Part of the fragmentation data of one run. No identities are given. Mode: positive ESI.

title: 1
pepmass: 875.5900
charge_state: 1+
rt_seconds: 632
peakList:
  - mz: 596.2842
    intensity: 503
  - mz: 595.2806
    intensity: 763
  - mz: 594.2765
    intensity: 527
  - mz: 593.2722
    intensity: 147
  - mz: 536.2642
    intensity: 643
  - mz: 535.2609
    intensity: 999
  - mz: 534.2581
    intensity: 621
  - mz: 533.2546
    intensity: 167
  - mz: 462.2315
    intensity: 127
  - mz: 461.2259
    intensity: 154

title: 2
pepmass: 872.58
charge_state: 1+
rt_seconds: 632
peakList:
  - mz: 594.2789
    intensity: 378
  - mz: 593.2749
    intensity: 746
  - mz: 592.2681
    intensity: 281
  - mz: 535.2610
    intensity: 67
  - mz: 534.2579
    intensity: 574
  - mz: 533.2550
    intensity: 999
  - mz: 519.2386
    intensity: 63
  - mz: 461.2301
    intensity: 66
  - mz: 460.2225
    intensity: 114
  - mz: 459.2181
    intensity: 125

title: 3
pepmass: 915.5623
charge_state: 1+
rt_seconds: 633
peakList:
  - mz: 637.2662
    intensity: 235
  - mz: 609.2704
    intensity: 577
  - mz: 608.2628
    intensity: 231
  - mz: 591.2607
    intensity: 279
  - mz: 578.2480
    intensity: 161
  - mz: 577.2447
    intensity: 637
  - mz: 550.2538
    intensity: 244
  - mz: 549.2498
    intensity: 999
  - mz: 548.2417
    intensity: 132
  - mz: 531.2398
    intensity: 314

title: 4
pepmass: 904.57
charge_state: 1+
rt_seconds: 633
peakList:
  - mz: 593.2651
    intensity: 527
  - mz: 592.2672
    intensity: 690
  - mz: 565.2433
    intensity: 639
  - mz: 548.2355
    intensity: 522
  - mz: 547.2343
    intensity: 847
  - mz: 533.2592
    intensity: 871
  - mz: 532.2438
    intensity: 577
  - mz: 531.2396
    intensity: 999
  - mz: 520.2458
    intensity: 544
  - mz: 519.2391
    intensity: 849

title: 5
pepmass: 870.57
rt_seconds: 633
peakList:
  - mz: 593.2759
    intensity: 584
  - mz: 592.2681
    intensity: 329
  - mz: 533.2550
    intensity: 999
  - mz: 532.2462
    intensity: 41
  - mz: 531.2395
    intensity: 37
  - mz: 519.2388
    intensity: 71
  - mz: 492.2523
    intensity: 37
  - mz: 461.2325
    intensity: 32
  - mz: 460.2242
    intensity: 60
  - mz: 459.2177
    intensity: 148

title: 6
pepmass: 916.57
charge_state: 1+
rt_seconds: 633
peakList:
  - mz: 637.2661
    intensity: 210
  - mz: 610.2737
    intensity: 348
  - mz: 609.2702
    intensity: 637
  - mz: 608.2635
    intensity: 213
  - mz: 591.2605
    intensity: 217
  - mz: 578.2479
    intensity: 383
  - mz: 577.2446
    intensity: 622
  - mz: 550.2537
    intensity: 517
  - mz: 549.2502
    intensity: 999
  - mz: 531.2395
    intensity: 276

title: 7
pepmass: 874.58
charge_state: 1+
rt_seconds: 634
peakList:
  - mz: 596.2843
    intensity: 170
  - mz: 595.2815
    intensity: 697
  - mz: 594.2773
    intensity: 794
  - mz: 593.2725
    intensity: 392
  - mz: 536.2639
    intensity: 219
  - mz: 535.2610
    intensity: 995
  - mz: 534.2580
    intensity: 999
  - mz: 533.2549
    intensity: 338
  - mz: 461.2262
    intensity: 156
  - mz: 460.2213
    intensity: 164

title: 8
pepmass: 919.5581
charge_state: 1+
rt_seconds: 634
peakList:
  - mz: 581.2396
    intensity: 687
  - mz: 563.2710
    intensity: 530
  - mz: 554.2529
    intensity: 671
  - mz: 553.2443
    intensity: 516
  - mz: 535.2371
    intensity: 648
  - mz: 519.2402
    intensity: 724
  - mz: 518.2318
    intensity: 999
  - mz: 503.2487
    intensity: 522
  - mz: 491.2468
    intensity: 571
  - mz: 475.2105
    intensity: 544

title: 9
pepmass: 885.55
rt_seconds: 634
peakList:
  - mz: 608.2615
    intensity: 220
  - mz: 607.2534
    intensity: 315
  - mz: 575.2286
    intensity: 92
  - mz: 549.2509
    intensity: 197
  - mz: 548.2386
    intensity: 257
  - mz: 547.2343
    intensity: 999
  - mz: 546.2268
    intensity: 135
  - mz: 533.2634
    intensity: 115
  - mz: 519.2437
    intensity: 107
  - mz: 475.2041
    intensity: 89

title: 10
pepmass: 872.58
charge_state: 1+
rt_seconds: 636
peakList:
  - mz: 594.2798
    intensity: 366
  - mz: 593.2757
    intensity: 726
  - mz: 592.2690
    intensity: 279
  - mz: 535.2621
    intensity: 60
  - mz: 534.2587
    intensity: 542
  - mz: 533.2557
    intensity: 999
  - mz: 519.2391
    intensity: 53
  - mz: 461.2299
    intensity: 61
  - mz: 460.2233
    intensity: 108
  - mz: 459.2184
    intensity: 133

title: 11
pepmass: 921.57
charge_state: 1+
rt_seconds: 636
peakList:
  - mz: 582.2452
    intensity: 599
  - mz: 564.2751
    intensity: 525
  - mz: 555.2554
    intensity: 754
  - mz: 554.2500
    intensity: 877
  - mz: 537.2461
    intensity: 416
  - mz: 520.2426
    intensity: 692
  - mz: 519.2331
    intensity: 999
  - mz: 518.2314
    intensity: 533
  - mz: 492.2509
    intensity: 527
  - mz: 476.2144
    intensity: 480

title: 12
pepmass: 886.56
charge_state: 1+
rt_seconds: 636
peakList:
  - mz: 609.2696
    intensity: 576
  - mz: 608.2613
    intensity: 454
  - mz: 607.2527
    intensity: 234
  - mz: 593.2783
    intensity: 191
  - mz: 549.2494
    intensity: 999
  - mz: 548.2371
    intensity: 428
  - mz: 547.2328
    intensity: 655
  - mz: 533.2581
    intensity: 243
  - mz: 531.2386
    intensity: 188
  - mz: 475.2090
    intensity: 185

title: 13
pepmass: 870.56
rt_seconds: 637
peakList:
  - mz: 593.2751
    intensity: 607
  - mz: 592.2673
    intensity: 348
  - mz: 533.2543
    intensity: 999
  - mz: 532.2451
    intensity: 41
  - mz: 531.2388
    intensity: 42
  - mz: 519.2380
    intensity: 75
  - mz: 492.2516
    intensity: 39
  - mz: 460.2237
    intensity: 61
  - mz: 459.2171
    intensity: 149

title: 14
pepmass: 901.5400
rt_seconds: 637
peakList:
  - mz: 851.5101
    intensity: 518
  - mz: 824.5193
    intensity: 424
  - mz: 823.5151
    intensity: 999
  - mz: 591.2613
    intensity: 349
  - mz: 563.2239
    intensity: 396
  - mz: 536.2410
    intensity: 305
  - mz: 535.2340
    intensity: 484
  - mz: 531.2410
    intensity: 339
  - mz: 503.2473
    intensity: 297
  - mz: 485.2336
    intensity: 286

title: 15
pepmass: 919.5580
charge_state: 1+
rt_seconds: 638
peakList:
  - mz: 591.2609
    intensity: 527
  - mz: 581.2393
    intensity: 480
  - mz: 559.2338
    intensity: 524
  - mz: 554.2518
    intensity: 499
  - mz: 553.2450
    intensity: 403
  - mz: 531.2394
    intensity: 999
  - mz: 519.2306
    intensity: 477
  - mz: 518.2308
    intensity: 582
  - mz: 503.2455
    intensity: 528
  - mz: 491.2453
    intensity: 386

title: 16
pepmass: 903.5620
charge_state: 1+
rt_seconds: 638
peakList:
  - mz: 825.5284
    intensity: 240
  - mz: 607.2544
    intensity: 335
  - mz: 575.2273
    intensity: 451
  - mz: 565.2423
    intensity: 264
  - mz: 548.2352
    intensity: 254
  - mz: 547.2328
    intensity: 999
  - mz: 531.2388
    intensity: 413
  - mz: 519.2385
    intensity: 506
  - mz: 501.2280
    intensity: 256
  - mz: 460.2249
    intensity: 328

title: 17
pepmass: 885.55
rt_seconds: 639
peakList:
  - mz: 608.2580
    intensity: 135
  - mz: 607.2524
    intensity: 280
  - mz: 593.2742
    intensity: 108
  - mz: 549.2479
    intensity: 105
  - mz: 548.2353
    intensity: 249
  - mz: 547.2321
    intensity: 999
  - mz: 546.2233
    intensity: 147
  - mz: 533.2621
    intensity: 101
  - mz: 519.2400
    intensity: 113
  - mz: 501.2277
    intensity: 101

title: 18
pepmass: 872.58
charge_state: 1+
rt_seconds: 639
peakList:
  - mz: 595.2828
    intensity: 51
  - mz: 594.2787
    intensity: 369
  - mz: 593.2747
    intensity: 758
  - mz: 592.2678
    intensity: 269
  - mz: 535.2617
    intensity: 70
  - mz: 534.2577
    intensity: 571
  - mz: 533.2548
    intensity: 999
  - mz: 461.2306
    intensity: 65
  - mz: 460.2220
    intensity: 127
  - mz: 459.2177
    intensity: 127

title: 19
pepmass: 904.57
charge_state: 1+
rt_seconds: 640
peakList:
  - mz: 607.2548
    intensity: 334
  - mz: 575.2262
    intensity: 500
  - mz: 548.2335
    intensity: 668
  - mz: 547.2310
    intensity: 999
  - mz: 531.2388
    intensity: 374
  - mz: 520.2429
    intensity: 538
  - mz: 519.2387
    intensity: 801
  - mz: 492.2554
    intensity: 465
  - mz: 461.2296
    intensity: 511
  - mz: 460.2246
    intensity: 795

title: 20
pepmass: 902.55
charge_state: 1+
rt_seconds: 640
peakList:
  - mz: 825.5306
    intensity: 344
  - mz: 607.2546
    intensity: 349
  - mz: 575.2261
    intensity: 461
  - mz: 547.2310
    intensity: 999
  - mz: 531.2390
    intensity: 377
  - mz: 519.2386
    intensity: 744
  - mz: 505.2209
    intensity: 236
  - mz: 501.2281
    intensity: 259
  - mz: 492.2534
    intensity: 473
  - mz: 460.2251
    intensity: 661

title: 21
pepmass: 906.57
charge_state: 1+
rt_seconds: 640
peakList:
  - mz: 827.5382
    intensity: 520
  - mz: 549.2366
    intensity: 854
  - mz: 548.2335
    intensity: 788
  - mz: 521.2466
    intensity: 756
  - mz: 520.2416
    intensity: 796
  - mz: 494.2615
    intensity: 438
  - mz: 493.2578
    intensity: 474
  - mz: 462.2325
    intensity: 684
  - mz: 461.2284
    intensity: 999
  - mz: 460.2237
    intensity: 641

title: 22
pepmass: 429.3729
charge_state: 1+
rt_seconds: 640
peakList:
  - mz: 311.2942
    intensity: 126
  - mz: 205.1220
    intensity: 125
  - mz: 191.1065
    intensity: 118
  - mz: 177.0909
    intensity: 122
  - mz: 165.0910
    intensity: 999
  - mz: 164.0831
    intensity: 139
  - mz: 163.1113
    intensity: 143
  - mz: 149.0962
    intensity: 101
  - mz: 71.0861
    intensity: 152
  - mz: 57.0706
    intensity: 166

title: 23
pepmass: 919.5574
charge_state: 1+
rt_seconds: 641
peakList:
  - mz: 591.2601
    intensity: 447
  - mz: 559.2339
    intensity: 497
  - mz: 532.2423
    intensity: 245
  - mz: 531.2390
    intensity: 999
  - mz: 515.2442
    intensity: 264
  - mz: 513.2286
    intensity: 160
  - mz: 504.2515
    intensity: 146
  - mz: 503.2446
    intensity: 254
  - mz: 485.2333
    intensity: 208
  - mz: 476.2598
    intensity: 166

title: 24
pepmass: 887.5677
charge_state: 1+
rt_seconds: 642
peakList:
  - mz: 609.2703
    intensity: 191
  - mz: 594.2796
    intensity: 185
  - mz: 593.2759
    intensity: 835
  - mz: 592.2682
    intensity: 516
  - mz: 549.2498
    intensity: 254
  - mz: 534.2595
    intensity: 285
  - mz: 533.2554
    intensity: 999
  - mz: 531.2396
    intensity: 232
  - mz: 473.2338
    intensity: 167
  - mz: 459.2177
    intensity: 249

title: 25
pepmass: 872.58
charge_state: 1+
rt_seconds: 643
peakList:
  - mz: 595.2815
    intensity: 66
  - mz: 594.2786
    intensity: 423
  - mz: 593.2743
    intensity: 843
  - mz: 592.2673
    intensity: 293
  - mz: 535.2614
    intensity: 74
  - mz: 534.2574
    intensity: 596
  - mz: 533.2544
    intensity: 999
  - mz: 461.2307
    intensity: 63
  - mz: 460.2220
    intensity: 114
  - mz: 459.2176
    intensity: 129

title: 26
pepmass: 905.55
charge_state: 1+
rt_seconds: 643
peakList:
  - mz: 567.2224
    intensity: 420
  - mz: 549.2105
    intensity: 270
  - mz: 540.2361
    intensity: 999
  - mz: 539.2286
    intensity: 435
  - mz: 523.2342
    intensity: 314
  - mz: 520.2428
    intensity: 242
  - mz: 506.2258
    intensity: 263
  - mz: 505.2227
    intensity: 641
  - mz: 461.2290
    intensity: 345
  - mz: 460.2243
    intensity: 263

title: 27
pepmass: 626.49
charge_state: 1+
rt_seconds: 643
peakList:
  - mz: 537.4661
    intensity: 317
  - mz: 428.3656
    intensity: 370
  - mz: 361.2005
    intensity: 413
  - mz: 273.1839
    intensity: 306
  - mz: 272.1763
    intensity: 448
  - mz: 271.1689
    intensity: 681
  - mz: 191.0699
    intensity: 341
  - mz: 190.0622
    intensity: 536
  - mz: 165.0909
    intensity: 999
  - mz: 164.0833
    intensity: 313

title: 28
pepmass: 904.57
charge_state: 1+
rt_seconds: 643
peakList:
  - mz: 567.2226
    intensity: 504
  - mz: 547.2269
    intensity: 449
  - mz: 540.2367
    intensity: 960
  - mz: 539.2278
    intensity: 447
  - mz: 520.2429
    intensity: 519
  - mz: 519.2383
    intensity: 750
  - mz: 505.2217
    intensity: 982
  - mz: 492.2527
    intensity: 634
  - mz: 461.2297
    intensity: 604
  - mz: 460.2248
    intensity: 999

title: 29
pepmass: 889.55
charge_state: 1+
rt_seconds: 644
peakList:
  - mz: 611.2493
    intensity: 137
  - mz: 594.2749
    intensity: 89
  - mz: 593.2377
    intensity: 188
  - mz: 561.2122
    intensity: 225
  - mz: 551.2276
    intensity: 187
  - mz: 534.2134
    intensity: 197
  - mz: 533.2162
    intensity: 999
  - mz: 517.2217
    intensity: 171
  - mz: 505.2222
    intensity: 158
  - mz: 487.2112
    intensity: 139

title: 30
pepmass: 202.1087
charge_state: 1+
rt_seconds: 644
peakList:
  - mz: 202.1085
    intensity: 133
  - mz: 179.0925
    intensity: 50
  - mz: 175.0980
    intensity: 31
  - mz: 162.0877
    intensity: 54
  - mz: 161.0820
    intensity: 999
  - mz: 134.0711
    intensity: 42
  - mz: 121.0635
    intensity: 50
  - mz: 120.0557
    intensity: 134
  - mz: 93.0451
    intensity: 54
  - mz: 79.0295
    intensity: 58

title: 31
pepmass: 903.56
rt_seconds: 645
peakList:
  - mz: 825.5303
    intensity: 298
  - mz: 625.3019
    intensity: 302
  - mz: 547.2269
    intensity: 554
  - mz: 531.2400
    intensity: 630
  - mz: 520.2449
    intensity: 364
  - mz: 519.2388
    intensity: 801
  - mz: 505.2223
    intensity: 603
  - mz: 492.2540
    intensity: 632
  - mz: 461.2303
    intensity: 333
  - mz: 460.2248
    intensity: 999

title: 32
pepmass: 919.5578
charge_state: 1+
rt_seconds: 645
peakList:
  - mz: 591.2602
    intensity: 543
  - mz: 559.2341
    intensity: 540
  - mz: 532.2422
    intensity: 242
  - mz: 531.2391
    intensity: 999
  - mz: 515.2448
    intensity: 271
  - mz: 513.2282
    intensity: 164
  - mz: 504.2491
    intensity: 264
  - mz: 503.2443
    intensity: 566
  - mz: 485.2332
    intensity: 198
  - mz: 476.2602
    intensity: 240

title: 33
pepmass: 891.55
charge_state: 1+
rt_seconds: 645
peakList:
  - mz: 594.2427
    intensity: 175
  - mz: 562.2164
    intensity: 210
  - mz: 535.2247
    intensity: 308
  - mz: 534.2214
    intensity: 999
  - mz: 533.2184
    intensity: 567
  - mz: 518.2261
    intensity: 165
  - mz: 517.2220
    intensity: 114
  - mz: 506.2267
    intensity: 149
  - mz: 505.2220
    intensity: 117
  - mz: 488.2184
    intensity: 152

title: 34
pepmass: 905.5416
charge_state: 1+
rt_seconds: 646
peakList:
  - mz: 609.2346
    intensity: 145
  - mz: 568.2266
    intensity: 133
  - mz: 567.2235
    intensity: 420
  - mz: 549.2126
    intensity: 322
  - mz: 541.2393
    intensity: 211
  - mz: 540.2363
    intensity: 999
  - mz: 539.2290
    intensity: 491
  - mz: 523.2342
    intensity: 300
  - mz: 506.2275
    intensity: 220
  - mz: 505.2232
    intensity: 706

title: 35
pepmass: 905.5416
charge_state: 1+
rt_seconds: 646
peakList:
  - mz: 568.2278
    intensity: 211
  - mz: 567.2235
    intensity: 376
  - mz: 550.2167
    intensity: 171
  - mz: 549.2124
    intensity: 276
  - mz: 541.2401
    intensity: 407
  - mz: 540.2360
    intensity: 999
  - mz: 539.2288
    intensity: 383
  - mz: 523.2340
    intensity: 273
  - mz: 506.2271
    intensity: 325
  - mz: 505.2231
    intensity: 598

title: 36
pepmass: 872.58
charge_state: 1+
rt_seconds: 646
peakList:
  - mz: 595.2806
    intensity: 63
  - mz: 594.2792
    intensity: 464
  - mz: 593.2747
    intensity: 850
  - mz: 592.2679
    intensity: 296
  - mz: 535.2627
    intensity: 74
  - mz: 534.2597
    intensity: 562
  - mz: 533.2560
    intensity: 999
  - mz: 461.2308
    intensity: 63
  - mz: 460.2231
    intensity: 109
  - mz: 459.2169
    intensity: 124

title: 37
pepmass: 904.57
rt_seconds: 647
peakList:
  - mz: 567.2228
    intensity: 559
  - mz: 549.2110
    intensity: 378
  - mz: 547.2282
    intensity: 360
  - mz: 540.2369
    intensity: 999
  - mz: 539.2279
    intensity: 552
  - mz: 531.2418
    intensity: 400
  - mz: 523.2348
    intensity: 370
  - mz: 515.2443
    intensity: 395
  - mz: 505.2227
    intensity: 899
  - mz: 473.2330
    intensity: 376

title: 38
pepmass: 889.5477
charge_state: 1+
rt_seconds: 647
peakList:
  - mz: 611.2484
    intensity: 51
  - mz: 593.2385
    intensity: 166
  - mz: 562.2155
    intensity: 59
  - mz: 561.2129
    intensity: 222
  - mz: 551.2276
    intensity: 71
  - mz: 534.2205
    intensity: 205
  - mz: 533.2179
    intensity: 999
  - mz: 517.2228
    intensity: 159
  - mz: 505.2228
    intensity: 155
  - mz: 487.2125
    intensity: 142

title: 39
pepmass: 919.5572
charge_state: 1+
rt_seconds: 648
peakList:
  - mz: 596.2583
    intensity: 452
  - mz: 591.2606
    intensity: 653
  - mz: 559.2339
    intensity: 525
  - mz: 532.2429
    intensity: 250
  - mz: 531.2393
    intensity: 999
  - mz: 518.2260
    intensity: 263
  - mz: 515.2458
    intensity: 297
  - mz: 504.2502
    intensity: 330
  - mz: 503.2444
    intensity: 751
  - mz: 476.2598
    intensity: 351

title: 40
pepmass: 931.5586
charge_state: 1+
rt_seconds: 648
peakList:
  - mz: 625.2659
    intensity: 111
  - mz: 608.2583
    intensity: 250
  - mz: 607.2552
    intensity: 999
  - mz: 593.2361
    intensity: 116
  - mz: 575.2297
    intensity: 330
  - mz: 565.2449
    intensity: 234
  - mz: 548.2389
    intensity: 115
  - mz: 547.2336
    intensity: 455
  - mz: 531.2398
    intensity: 237
  - mz: 519.2407
    intensity: 247

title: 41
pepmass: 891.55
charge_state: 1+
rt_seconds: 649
peakList:
  - mz: 594.2430
    intensity: 170
  - mz: 562.2166
    intensity: 200
  - mz: 535.2247
    intensity: 292
  - mz: 534.2217
    intensity: 999
  - mz: 533.2187
    intensity: 591
  - mz: 518.2267
    intensity: 178
  - mz: 517.2219
    intensity: 118
  - mz: 506.2268
    intensity: 172
  - mz: 505.2230
    intensity: 120
  - mz: 488.2195
    intensity: 147

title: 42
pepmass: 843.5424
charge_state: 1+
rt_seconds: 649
peakList:
  - mz: 566.2474
    intensity: 78
  - mz: 565.2449
    intensity: 329
  - mz: 537.2505
    intensity: 55
  - mz: 522.2579
    intensity: 67
  - mz: 521.2551
    intensity: 302
  - mz: 504.2478
    intensity: 222
  - mz: 503.2444
    intensity: 999
  - mz: 492.2119
    intensity: 54
  - mz: 491.2062
    intensity: 80
  - mz: 477.2679
    intensity: 48

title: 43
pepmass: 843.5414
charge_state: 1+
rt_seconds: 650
peakList:
  - mz: 566.2484
    intensity: 185
  - mz: 565.2446
    intensity: 302
  - mz: 537.2503
    intensity: 63
  - mz: 522.2581
    intensity: 156
  - mz: 521.2551
    intensity: 279
  - mz: 505.2513
    intensity: 58
  - mz: 504.2474
    intensity: 525
  - mz: 503.2443
    intensity: 999
  - mz: 492.2112
    intensity: 75
  - mz: 491.2050
    intensity: 73

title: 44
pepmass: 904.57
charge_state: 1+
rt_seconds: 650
peakList:
  - mz: 576.2688
    intensity: 640
  - mz: 575.2654
    intensity: 999
  - mz: 547.2766
    intensity: 271
  - mz: 516.2473
    intensity: 468
  - mz: 515.2441
    intensity: 738
  - mz: 487.2499
    intensity: 380
  - mz: 474.2368
    intensity: 407
  - mz: 473.2332
    intensity: 891
  - mz: 460.2214
    intensity: 299
  - mz: 459.2165
    intensity: 392

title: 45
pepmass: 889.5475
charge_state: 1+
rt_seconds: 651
peakList:
  - mz: 828.5502
    intensity: 87
  - mz: 594.2795
    intensity: 87
  - mz: 593.2383
    intensity: 190
  - mz: 561.2133
    intensity: 219
  - mz: 551.2285
    intensity: 114
  - mz: 534.2152
    intensity: 195
  - mz: 533.2178
    intensity: 999
  - mz: 517.2220
    intensity: 155
  - mz: 505.2237
    intensity: 173
  - mz: 487.2115
    intensity: 142

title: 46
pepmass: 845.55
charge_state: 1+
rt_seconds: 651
peakList:
  - mz: 567.2524
    intensity: 130
  - mz: 566.2478
    intensity: 331
  - mz: 565.2442
    intensity: 165
  - mz: 523.2595
    intensity: 95
  - mz: 522.2581
    intensity: 290
  - mz: 521.2551
    intensity: 153
  - mz: 505.2509
    intensity: 323
  - mz: 504.2474
    intensity: 999
  - mz: 503.2441
    intensity: 545
  - mz: 492.2109
    intensity: 94

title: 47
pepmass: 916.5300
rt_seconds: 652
peakList:
  - mz: 621.2339
    intensity: 146
  - mz: 593.2391
    intensity: 94
  - mz: 579.2235
    intensity: 288
  - mz: 561.2131
    intensity: 306
  - mz: 552.2365
    intensity: 798
  - mz: 551.2286
    intensity: 374
  - mz: 535.2341
    intensity: 356
  - mz: 517.2234
    intensity: 999
  - mz: 507.2398
    intensity: 106
  - mz: 479.2050
    intensity: 102

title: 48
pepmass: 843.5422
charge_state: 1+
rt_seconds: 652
peakList:
  - mz: 566.2477
    intensity: 90
  - mz: 565.2444
    intensity: 338
  - mz: 537.2497
    intensity: 61
  - mz: 522.2581
    intensity: 62
  - mz: 521.2546
    intensity: 278
  - mz: 504.2473
    intensity: 239
  - mz: 503.2440
    intensity: 999
  - mz: 492.2113
    intensity: 49
  - mz: 491.2066
    intensity: 81
  - mz: 477.2668
    intensity: 47

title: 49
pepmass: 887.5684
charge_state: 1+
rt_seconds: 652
peakList:
  - mz: 887.5679
    intensity: 833
  - mz: 828.5494
    intensity: 441
  - mz: 827.5463
    intensity: 999
  - mz: 593.2756
    intensity: 782
  - mz: 575.2653
    intensity: 420
  - mz: 533.2554
    intensity: 689
  - mz: 515.2441
    intensity: 275
  - mz: 473.2331
    intensity: 358
  - mz: 460.2222
    intensity: 218
  - mz: 459.2177
    intensity: 461

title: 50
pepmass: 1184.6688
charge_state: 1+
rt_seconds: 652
peakList:
  - mz: 575.2286
    intensity: 777
  - mz: 574.2203
    intensity: 285
  - mz: 547.2339
    intensity: 833
  - mz: 532.2422
    intensity: 164
  - mz: 531.2392
    intensity: 999
  - mz: 530.2306
    intensity: 232
  - mz: 529.2239
    intensity: 273
  - mz: 503.2449
    intensity: 234
  - mz: 500.2215
    intensity: 217
  - mz: 232.0604
    intensity: 165

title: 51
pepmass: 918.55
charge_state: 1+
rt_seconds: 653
peakList:
  - mz: 579.2240
    intensity: 242
  - mz: 562.2164
    intensity: 190
  - mz: 561.2131
    intensity: 268
  - mz: 553.2399
    intensity: 507
  - mz: 552.2355
    intensity: 999
  - mz: 551.2285
    intensity: 358
  - mz: 536.2370
    intensity: 206
  - mz: 535.2336
    intensity: 317
  - mz: 518.2267
    intensity: 479
  - mz: 517.2234
    intensity: 785

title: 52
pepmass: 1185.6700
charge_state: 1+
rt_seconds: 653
peakList:
  - mz: 576.2318
    intensity: 368
  - mz: 575.2281
    intensity: 779
  - mz: 574.2202
    intensity: 244
  - mz: 548.2374
    intensity: 366
  - mz: 547.2338
    intensity: 783
  - mz: 532.2425
    intensity: 477
  - mz: 531.2390
    intensity: 999
  - mz: 530.2294
    intensity: 265
  - mz: 529.2238
    intensity: 257
  - mz: 503.2440
    intensity: 246

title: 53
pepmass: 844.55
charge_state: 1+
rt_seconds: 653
peakList:
  - mz: 566.2474
    intensity: 213
  - mz: 565.2443
    intensity: 319
  - mz: 537.2491
    intensity: 58
  - mz: 522.2580
    intensity: 191
  - mz: 521.2550
    intensity: 262
  - mz: 505.2516
    intensity: 76
  - mz: 504.2471
    intensity: 602
  - mz: 503.2438
    intensity: 999
  - mz: 492.2113
    intensity: 87
  - mz: 491.2067
    intensity: 87

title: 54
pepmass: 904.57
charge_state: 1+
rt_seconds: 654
peakList:
  - mz: 626.2693
    intensity: 277
  - mz: 625.2645
    intensity: 448
  - mz: 608.2578
    intensity: 310
  - mz: 607.2547
    intensity: 446
  - mz: 576.2268
    intensity: 268
  - mz: 575.2249
    intensity: 478
  - mz: 565.2432
    intensity: 356
  - mz: 548.2355
    intensity: 589
  - mz: 547.2324
    intensity: 999
  - mz: 519.2390
    intensity: 353

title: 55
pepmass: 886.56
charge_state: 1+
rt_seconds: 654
peakList:
  - mz: 827.5458
    intensity: 999
  - mz: 809.5356
    intensity: 274
  - mz: 609.2707
    intensity: 245
  - mz: 593.2755
    intensity: 890
  - mz: 575.2654
    intensity: 349
  - mz: 549.2497
    intensity: 314
  - mz: 533.2546
    intensity: 841
  - mz: 519.2383
    intensity: 275
  - mz: 473.2335
    intensity: 307
  - mz: 459.2168
    intensity: 521

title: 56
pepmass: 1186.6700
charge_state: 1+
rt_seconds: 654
peakList:
  - mz: 576.2314
    intensity: 746
  - mz: 575.2271
    intensity: 831
  - mz: 574.2202
    intensity: 245
  - mz: 548.2371
    intensity: 789
  - mz: 547.2330
    intensity: 816
  - mz: 532.2421
    intensity: 994
  - mz: 531.2382
    intensity: 999
  - mz: 530.2281
    intensity: 362
  - mz: 503.2451
    intensity: 290
  - mz: 501.2280
    intensity: 271

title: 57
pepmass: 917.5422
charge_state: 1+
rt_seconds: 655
peakList:
  - mz: 621.2345
    intensity: 178
  - mz: 579.2242
    intensity: 310
  - mz: 561.2137
    intensity: 326
  - mz: 553.2408
    intensity: 213
  - mz: 552.2366
    intensity: 996
  - mz: 551.2292
    intensity: 423
  - mz: 535.2343
    intensity: 395
  - mz: 518.2275
    intensity: 246
  - mz: 517.2239
    intensity: 999
  - mz: 507.2408
    intensity: 118

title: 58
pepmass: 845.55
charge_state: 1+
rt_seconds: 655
peakList:
  - mz: 567.2512
    intensity: 118
  - mz: 566.2478
    intensity: 331
  - mz: 565.2450
    intensity: 162
  - mz: 523.2602
    intensity: 100
  - mz: 522.2584
    intensity: 299
  - mz: 521.2551
    intensity: 163
  - mz: 505.2512
    intensity: 298
  - mz: 504.2475
    intensity: 999
  - mz: 503.2443
    intensity: 544
  - mz: 492.2106
    intensity: 89

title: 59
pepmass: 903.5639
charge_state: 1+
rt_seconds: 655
peakList:
  - mz: 625.2654
    intensity: 427
  - mz: 607.2548
    intensity: 534
  - mz: 575.2264
    intensity: 561
  - mz: 565.2444
    intensity: 280
  - mz: 548.2372
    intensity: 246
  - mz: 547.2333
    intensity: 999
  - mz: 531.2402
    intensity: 188
  - mz: 529.2233
    intensity: 320
  - mz: 519.2393
    intensity: 309
  - mz: 501.2291
    intensity: 198

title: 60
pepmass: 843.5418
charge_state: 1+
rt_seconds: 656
peakList:
  - mz: 566.2467
    intensity: 88
  - mz: 565.2436
    intensity: 346
  - mz: 537.2480
    intensity: 63
  - mz: 522.2569
    intensity: 76
  - mz: 521.2541
    intensity: 299
  - mz: 504.2466
    intensity: 222
  - mz: 503.2434
    intensity: 999
  - mz: 492.2110
    intensity: 58
  - mz: 491.2060
    intensity: 79
  - mz: 477.2644
    intensity: 52

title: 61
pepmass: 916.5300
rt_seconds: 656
peakList:
  - mz: 621.2336
    intensity: 148
  - mz: 593.2385
    intensity: 102
  - mz: 579.2229
    intensity: 310
  - mz: 561.2123
    intensity: 343
  - mz: 552.2359
    intensity: 860
  - mz: 551.2280
    intensity: 392
  - mz: 535.2335
    intensity: 375
  - mz: 517.2229
    intensity: 999
  - mz: 507.2390
    intensity: 109
  - mz: 479.2036
    intensity: 104

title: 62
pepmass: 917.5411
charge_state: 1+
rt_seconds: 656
peakList:
  - mz: 580.2281
    intensity: 202
  - mz: 579.2233
    intensity: 251
  - mz: 562.2169
    intensity: 235
  - mz: 561.2131
    intensity: 287
  - mz: 553.2393
    intensity: 581
  - mz: 552.2354
    intensity: 999
  - mz: 551.2282
    intensity: 364
  - mz: 535.2335
    intensity: 364
  - mz: 518.2266
    intensity: 502
  - mz: 517.2235
    intensity: 842

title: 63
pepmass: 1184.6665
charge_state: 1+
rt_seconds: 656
peakList:
  - mz: 575.2281
    intensity: 752
  - mz: 574.2203
    intensity: 274
  - mz: 547.2337
    intensity: 784
  - mz: 532.2419
    intensity: 153
  - mz: 531.2390
    intensity: 999
  - mz: 530.2302
    intensity: 209
  - mz: 529.2235
    intensity: 247
  - mz: 503.2444
    intensity: 226
  - mz: 500.2211
    intensity: 213
  - mz: 232.0602
    intensity: 167

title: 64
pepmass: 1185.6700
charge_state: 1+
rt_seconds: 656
peakList:
  - mz: 576.2313
    intensity: 369
  - mz: 575.2278
    intensity: 814
  - mz: 574.2199
    intensity: 259
  - mz: 548.2371
    intensity: 384
  - mz: 547.2334
    intensity: 840
  - mz: 532.2421
    intensity: 472
  - mz: 531.2385
    intensity: 999
  - mz: 530.2294
    intensity: 282
  - mz: 529.2234
    intensity: 250
  - mz: 503.2444
    intensity: 257

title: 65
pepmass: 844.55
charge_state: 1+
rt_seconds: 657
peakList:
  - mz: 566.2482
    intensity: 215
  - mz: 565.2451
    intensity: 325
  - mz: 522.2587
    intensity: 201
  - mz: 521.2551
    intensity: 311
  - mz: 505.2513
    intensity: 75
  - mz: 504.2475
    intensity: 622
  - mz: 503.2443
    intensity: 999
  - mz: 492.2119
    intensity: 78
  - mz: 491.2068
    intensity: 68
  - mz: 477.2662
    intensity: 56

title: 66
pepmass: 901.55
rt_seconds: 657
peakList:
  - mz: 605.2392
    intensity: 141
  - mz: 573.2136
    intensity: 275
  - mz: 563.2280
    intensity: 125
  - mz: 546.2222
    intensity: 246
  - mz: 545.2188
    intensity: 999
  - mz: 529.2236
    intensity: 255
  - mz: 518.2294
    intensity: 106
  - mz: 517.2238
    intensity: 247
  - mz: 501.2327
    intensity: 114
  - mz: 499.2128
    intensity: 251

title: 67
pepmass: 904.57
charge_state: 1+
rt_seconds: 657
peakList:
  - mz: 625.2654
    intensity: 308
  - mz: 608.2582
    intensity: 269
  - mz: 607.2541
    intensity: 499
  - mz: 576.2295
    intensity: 325
  - mz: 575.2262
    intensity: 508
  - mz: 548.2352
    intensity: 534
  - mz: 547.2317
    intensity: 999
  - mz: 529.2234
    intensity: 295
  - mz: 520.2443
    intensity: 266
  - mz: 519.2388
    intensity: 407

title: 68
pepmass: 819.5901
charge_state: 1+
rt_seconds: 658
peakList:
  - mz: 819.5829
    intensity: 82
  - mz: 656.5461
    intensity: 210
  - mz: 655.5420
    intensity: 728
  - mz: 419.3274
    intensity: 32
  - mz: 351.2660
    intensity: 157
  - mz: 283.2029
    intensity: 35
  - mz: 188.0421
    intensity: 37
  - mz: 187.0365
    intensity: 999
  - mz: 95.0860
    intensity: 33
  - mz: 81.0702
    intensity: 43

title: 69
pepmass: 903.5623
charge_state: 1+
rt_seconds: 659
peakList:
  - mz: 574.2164
    intensity: 276
  - mz: 547.2245
    intensity: 410
  - mz: 546.2217
    intensity: 999
  - mz: 545.2184
    intensity: 532
  - mz: 530.2267
    intensity: 244
  - mz: 529.2228
    intensity: 188
  - mz: 519.2366
    intensity: 173
  - mz: 518.2271
    intensity: 230
  - mz: 500.2180
    intensity: 242
  - mz: 499.2126
    intensity: 168

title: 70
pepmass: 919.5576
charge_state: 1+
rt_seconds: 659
peakList:
  - mz: 554.2491
    intensity: 201
  - mz: 553.2401
    intensity: 292
  - mz: 552.2344
    intensity: 266
  - mz: 537.2502
    intensity: 264
  - mz: 536.2401
    intensity: 177
  - mz: 518.2274
    intensity: 302
  - mz: 517.2233
    intensity: 243
  - mz: 504.2485
    intensity: 254
  - mz: 503.2454
    intensity: 999
  - mz: 501.2289
    intensity: 257

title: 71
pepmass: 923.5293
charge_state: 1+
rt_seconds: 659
peakList:
  - mz: 645.2317
    intensity: 75
  - mz: 627.2205
    intensity: 41
  - mz: 601.2422
    intensity: 52
  - mz: 596.1989
    intensity: 49
  - mz: 595.1954
    intensity: 204
  - mz: 586.2191
    intensity: 44
  - mz: 585.2100
    intensity: 46
  - mz: 569.2162
    intensity: 67
  - mz: 552.2089
    intensity: 217
  - mz: 551.2056
    intensity: 999

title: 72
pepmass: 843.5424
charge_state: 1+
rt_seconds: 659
peakList:
  - mz: 566.2479
    intensity: 69
  - mz: 565.2448
    intensity: 345
  - mz: 537.2496
    intensity: 60
  - mz: 522.2587
    intensity: 60
  - mz: 521.2552
    intensity: 289
  - mz: 504.2476
    intensity: 213
  - mz: 503.2444
    intensity: 999
  - mz: 492.2128
    intensity: 59
  - mz: 491.2067
    intensity: 79
  - mz: 477.2644
    intensity: 51

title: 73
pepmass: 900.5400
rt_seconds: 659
peakList:
  - mz: 605.2392
    intensity: 132
  - mz: 573.2133
    intensity: 273
  - mz: 561.2130
    intensity: 86
  - mz: 555.2026
    intensity: 76
  - mz: 545.2186
    intensity: 999
  - mz: 535.2350
    intensity: 52
  - mz: 529.2238
    intensity: 230
  - mz: 527.2082
    intensity: 52
  - mz: 517.2237
    intensity: 290
  - mz: 499.2130
    intensity: 226

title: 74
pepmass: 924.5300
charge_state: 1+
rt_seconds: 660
peakList:
  - mz: 645.2321
    intensity: 75
  - mz: 596.1984
    intensity: 134
  - mz: 595.1951
    intensity: 209
  - mz: 586.2169
    intensity: 52
  - mz: 585.2120
    intensity: 63
  - mz: 570.2233
    intensity: 58
  - mz: 569.2155
    intensity: 62
  - mz: 553.2128
    intensity: 74
  - mz: 552.2091
    intensity: 580
  - mz: 551.2059
    intensity: 999

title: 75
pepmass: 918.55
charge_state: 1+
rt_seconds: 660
peakList:
  - mz: 561.2109
    intensity: 156
  - mz: 553.2408
    intensity: 160
  - mz: 552.2354
    intensity: 358
  - mz: 551.2281
    intensity: 156
  - mz: 537.2548
    intensity: 128
  - mz: 535.2327
    intensity: 166
  - mz: 518.2296
    intensity: 196
  - mz: 517.2244
    intensity: 395
  - mz: 503.2451
    intensity: 999
  - mz: 501.2325
    intensity: 141

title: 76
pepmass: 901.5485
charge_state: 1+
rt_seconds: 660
peakList:
  - mz: 605.2391
    intensity: 123
  - mz: 574.2166
    intensity: 65
  - mz: 573.2133
    intensity: 252
  - mz: 555.2029
    intensity: 75
  - mz: 546.2218
    intensity: 235
  - mz: 545.2185
    intensity: 999
  - mz: 529.2236
    intensity: 237
  - mz: 518.2276
    intensity: 68
  - mz: 517.2235
    intensity: 243
  - mz: 499.2128
    intensity: 233

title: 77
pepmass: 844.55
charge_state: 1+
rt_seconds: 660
peakList:
  - mz: 566.2479
    intensity: 211
  - mz: 565.2444
    intensity: 308
  - mz: 537.2484
    intensity: 58
  - mz: 522.2582
    intensity: 186
  - mz: 521.2548
    intensity: 310
  - mz: 505.2519
    intensity: 68
  - mz: 504.2475
    intensity: 581
  - mz: 503.2440
    intensity: 999
  - mz: 492.2112
    intensity: 99
  - mz: 491.2049
    intensity: 89

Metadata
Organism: Euphorbiaceae
Mass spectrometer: Q-Exactive Plus
Preparation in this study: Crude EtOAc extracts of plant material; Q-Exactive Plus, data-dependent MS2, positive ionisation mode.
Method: Q-Exactive Plus, ddMS2, positive mode
Material: plant crude extract
Extract: ethyl acetate
Setting: New Caledonia
Project: New Caledonian Euphorbiaceae part1
Tags: euphorbiaceae, new-caledonia
